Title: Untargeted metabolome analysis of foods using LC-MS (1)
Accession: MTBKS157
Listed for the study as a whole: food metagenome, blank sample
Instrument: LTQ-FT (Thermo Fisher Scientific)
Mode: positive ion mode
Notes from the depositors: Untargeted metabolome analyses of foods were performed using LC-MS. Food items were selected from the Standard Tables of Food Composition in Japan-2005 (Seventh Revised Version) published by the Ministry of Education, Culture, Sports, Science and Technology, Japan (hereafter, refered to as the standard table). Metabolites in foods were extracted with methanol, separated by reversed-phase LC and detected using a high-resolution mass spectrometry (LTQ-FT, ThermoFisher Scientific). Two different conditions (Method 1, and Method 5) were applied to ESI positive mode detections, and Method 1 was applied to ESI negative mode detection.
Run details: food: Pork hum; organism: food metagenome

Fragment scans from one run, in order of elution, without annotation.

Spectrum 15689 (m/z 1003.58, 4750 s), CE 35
++++ (>70%): 702.17 / 762.16
+++ (30-70%): 632.36

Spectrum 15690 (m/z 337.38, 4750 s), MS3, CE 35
++++ (>70%): 263.19
+++ (30-70%): 121.09 / 132.94 / 161.10 / 175.15 / 245.31
++ (10-30%): 123.03 / 149.07 / 150.98 / 163.07

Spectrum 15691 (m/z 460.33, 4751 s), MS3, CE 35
++++ (>70%): 263.07
++ (10-30%): 263.75 / 289.18 / 306.49 / 442.38
+ (<10%): 154.90 / 271.13 / 307.14 / 416.95 / 417.55

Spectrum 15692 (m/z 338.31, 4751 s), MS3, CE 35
++++ (>70%): 246.26 / 264.18
+++ (30-70%): 109.03 / 161.10 / 176.17 / 190.15
++ (10-30%): 148.00 / 163.14 / 164.22 / 263.40

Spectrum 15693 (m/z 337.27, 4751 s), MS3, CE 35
++++ (>70%): 263.41
+++ (30-70%): 175.12
++ (10-30%): 99.02 / 108.99 / 119.07 / 132.71 / 135.10 / 147.13 / 161.14 / 189.25

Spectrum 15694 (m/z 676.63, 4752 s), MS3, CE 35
++++ (>70%): 504.46
+++ (30-70%): 198.55 / 269.48
++ (10-30%): 565.78

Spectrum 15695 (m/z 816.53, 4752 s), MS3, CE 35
++++ (>70%): 798.24 / 798.85
+++ (30-70%): 780.51
++ (10-30%): 605.90 / 676.54 / 716.19
+ (<10%): 312.67 / 349.66

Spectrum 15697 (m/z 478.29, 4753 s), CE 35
++++ (>70%): 338.30
+++ (30-70%): 337.31
+ (<10%): 461.24

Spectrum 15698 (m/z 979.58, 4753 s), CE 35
++++ (>70%): 478.40 / 502.35
++ (10-30%): 337.38
+ (<10%): 361.30 / 837.73

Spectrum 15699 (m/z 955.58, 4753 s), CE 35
++++ (>70%): 478.27
+++ (30-70%): 337.37
+ (<10%): 613.50 / 695.61 / 936.90

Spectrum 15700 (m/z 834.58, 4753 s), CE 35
++++ (>70%): 816.56
+++ (30-70%): 676.28 / 798.68
++ (10-30%): 693.60 / 716.31 / 798.03
+ (<10%): 673.46 / 736.32 / 780.64 / 804.19

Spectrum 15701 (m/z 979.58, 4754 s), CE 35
++++ (>70%): 502.31 / 503.23
+++ (30-70%): 337.34
++ (10-30%): 361.29 / 478.21 / 479.48 / 501.52 / 729.53
+ (<10%): 616.21
